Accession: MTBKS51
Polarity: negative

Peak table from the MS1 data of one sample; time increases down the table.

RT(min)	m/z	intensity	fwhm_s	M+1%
18.12	411.768	1.4e1	5	-
18.12	100.934	1.4e1	3	-
18.12	103.951	1.2e1	4	-
18.12	758.588	1.1e1	5	-
18.13	521.728	2.3e1	3	-
18.13	188.875	8.8e0	3	-
18.14	152.899	3.3e1	6	-
18.14	377.802	1.9e1	3	-
18.14	652.627	1.4e1	4	-
18.14	303.867	1.1e1	5	-
18.14	162.940	1.1e1	8	-
18.14	773.583	9.1e0	3	-
18.14	697.605	8.3e0	5	-
18.16	206.922	1.0e1	4	-
18.16	542.716	1.7e1	7	-
18.16	817.561	1.1e1	4	-
18.17	788.546	1.3e1	4	-
18.17	146.887	1.2e1	4	-
18.17	667.653	5.1e0	3	-
18.17	585.632	5.1e0	5	-
18.18	362.804	1.7e1	3	-
18.18	512.714	1.1e1	3	-
18.18	259.867	9.1e0	4	-
18.18	344.866	7.1e0	2	-
18.19	100.938	1.5e1	3	-
18.19	722.599	1.4e1	4	-
18.19	493.728	1.2e1	5	-
18.19	105.938	1.1e1	6	-
18.19	610.651	8.1e0	4	-
18.20	414.751	1.1e1	4	-
18.20	350.859	1.1e1	3	-
18.20	606.661	9.1e0	6	-
18.21	218.874	4.9e1	5	-
18.21	687.640	1.4e1	4	-
18.21	162.892	1.2e1	5	-
18.21	533.730	1.2e1	4	-
18.21	609.654	1.2e1	4	-
18.21	215.871	1.1e1	5	-
18.21	454.797	9.4e0	4	-
18.21	494.729	9.1e0	5	-
18.22	656.721	1.5e1	7	-
18.22	506.749	6.1e0	5	-
18.23	364.799	2.8e1	9	-
18.23	761.590	1.3e1	7	-
18.23	611.725	1.2e1	3	-
18.24	607.658	1.2e1	4	-
18.24	172.887	9.1e0	4	-
18.24	677.614	9.1e0	5	-
18.24	559.705	5.1e0	4	-
18.25	152.900	2.7e1	4	-
18.26	206.978	2.0e1	12	-
18.26	136.914	1.2e1	9	-
18.26	484.788	8.3e0	6	-
18.27	217.864	5.3e1	3	-
18.27	469.791	2.4e1	5	-
18.27	319.805	1.5e1	4	-
18.27	130.888	1.1e1	5	-
18.27	463.745	5.1e0	3	-
18.27	453.788	3.4e1	7	-
18.27	570.716	3.3e1	3	-
18.28	171.876	1.2e1	6	-
18.28	234.918	1.0e1	4	-
18.28	147.944	6.1e0	3	-
18.29	117.937	1.2e1	4	-
18.29	478.733	8.1e0	2	-
18.30	218.871	3.1e1	3	-
18.30	103.921	2.2e1	3	-
18.30	420.795	1.9e1	6	-
18.30	605.703	1.0e1	4	-
18.30	130.894	1.0e1	5	-
18.30	534.729	5.1e0	4	-
18.31	218.877	3.7e1	10	22
18.31	142.950	5.1e0	5	-
18.32	137.014	4.7e1	5	-
18.32	308.851	8.1e0	5	-
18.32	159.903	7.1e0	4	-
18.32	641.652	7.1e0	4	-
18.32	636.678	7.1e0	3	-
18.32	115.921	9.7e0	2	-
18.32	640.629	6.1e0	3	-
18.33	105.938	1.5e1	3	-
18.34	180.898	1.4e1	5	-
18.34	190.877	9.8e0	6	-
18.34	298.812	8.1e0	9	-
18.34	160.898	7.5e0	3	-
18.34	188.939	5.1e0	3	-
18.35	117.931	9.1e0	5	-
18.35	118.996	7.1e0	13	-
18.36	215.877	9.1e0	4	-
18.36	278.842	5.2e0	8	-
18.37	379.787	1.3e1	5	-
18.37	611.660	7.1e0	7	-
18.38	162.984	1.1e1	5	-
18.38	100.937	1.0e1	7	-
18.38	129.887	9.1e0	6	-
18.38	566.732	7.7e0	3	-
18.38	103.922	2.1e1	4	-
18.38	134.991	1.5e1	10	-
18.38	101.944	1.2e1	9	-
18.38	537.696	9.1e0	5	-
18.40	217.863	3.8e1	9	-
18.40	130.896	1.2e1	10	-
18.42	145.932	2.1e1	11	-
18.42	716.638	9.1e0	4	-
18.43	118.946	7.1e0	5	-
18.43	178.979	8.1e0	6	-
18.44	352.845	1.7e1	3	-
18.44	150.918	1.3e1	7	-
18.44	343.787	1.0e1	4	-
18.44	340.866	5.1e0	3	-
18.45	206.978	1.6e1	4	-
18.45	391.802	7.1e0	5	-
18.46	174.879	2.5e1	5	-
18.46	129.882	1.2e1	7	-
18.47	160.894	1.6e1	8	-
18.49	178.982	1.0e1	5	-
18.49	115.926	5.1e0	4	-
18.49	387.797	5.1e0	8	-
18.49	524.711	5.1e0	4	-
18.49	352.853	2.1e1	5	-
18.49	156.898	1.0e1	6	-
18.49	151.919	5.1e0	3	-
18.50	449.751	5.1e0	4	-
18.51	363.790	6.1e0	3	-
18.51	171.874	6.1e0	8	-
18.52	180.905	8.1e0	6	-
18.52	479.725	5.1e0	4	-
18.53	540.709	4.1e0	4	-
18.54	116.932	1.7e1	4	-
18.54	336.865	1.4e1	8	-
18.54	337.868	6.1e0	3	-
18.54	496.709	5.1e0	4	-
18.54	218.878	1.9e1	2	-
18.54	183.019	1.4e1	5	-
18.54	118.993	1.0e1	3	-
18.54	541.713	8.1e0	5	-
18.55	456.748	6.1e0	3	-
18.55	412.779	4.1e0	3	-
18.56	158.893	9.1e0	8	-
18.57	589.696	5.1e0	3	-
18.58	217.869	3.6e1	5	-
18.58	136.914	7.1e0	5	-
18.59	159.895	1.6e1	3	-
18.59	144.898	5.6e0	9	-
18.60	174.879	1.6e1	3	-
18.60	146.942	3.8e1	17	-
18.60	103.923	2.0e1	6	-
18.60	105.937	1.3e1	4	-
18.60	100.934	1.1e1	4	-
18.60	165.909	6.1e0	7	-
18.61	183.022	1.7e1	3	-
18.61	162.899	1.6e1	6	-
18.61	116.929	1.6e1	7	-
18.61	264.873	9.1e0	5	-
18.61	377.806	4.1e0	4	-
18.62	206.979	1.7e1	8	-
18.62	164.895	9.1e0	5	-
18.62	391.789	5.2e0	4	-
18.64	150.919	9.1e0	4	-
18.65	352.865	1.4e1	5	-
18.65	716.638	5.1e0	3	-
18.65	685.635	5.1e0	4	-
18.66	334.791	6.1e0	4	-
18.67	263.874	3.1e1	7	-
18.67	162.936	1.0e1	4	-
18.68	174.882	1.6e1	8	-
18.68	159.899	1.2e1	4	-
18.68	118.996	8.1e0	8	-
18.68	134.868	5.1e0	10	-
18.69	262.864	1.9e1	7	-
18.69	100.961	4.1e0	5	-
18.69	654.641	4.1e0	8	-
18.71	190.934	3.7e1	6	-
18.71	173.878	3.3e1	6	-
18.71	116.930	1.8e1	5	-
18.71	101.944	1.0e1	3	-
18.71	611.698	5.1e0	4	-
18.71	134.992	1.5e1	18	-
18.71	146.899	6.1e0	5	-
18.73	156.899	1.3e1	6	-
18.74	161.896	8.2e0	6	-
18.74	132.869	6.1e0	3	-
18.74	171.880	5.1e0	4	-
18.74	216.879	5.1e0	7	-
18.74	496.747	4.1e0	5	-
18.75	162.980	1.6e1	6	-
18.75	194.904	5.1e0	5	-
18.76	183.015	2.3e1	4	-
18.76	150.920	1.3e1	5	-
18.76	421.797	6.1e0	4	-
18.76	136.913	8.1e0	3	-
18.77	145.939	1.0e1	4	-
18.78	160.891	6.1e0	5	-
18.79	190.929	3.1e1	9	-
18.79	162.898	1.8e1	11	-
18.79	119.001	6.5e0	4	-
18.80	158.900	9.1e0	5	-
18.80	206.920	5.1e0	5	-
18.81	146.941	3.1e1	8	-
18.82	186.880	5.1e0	2	-
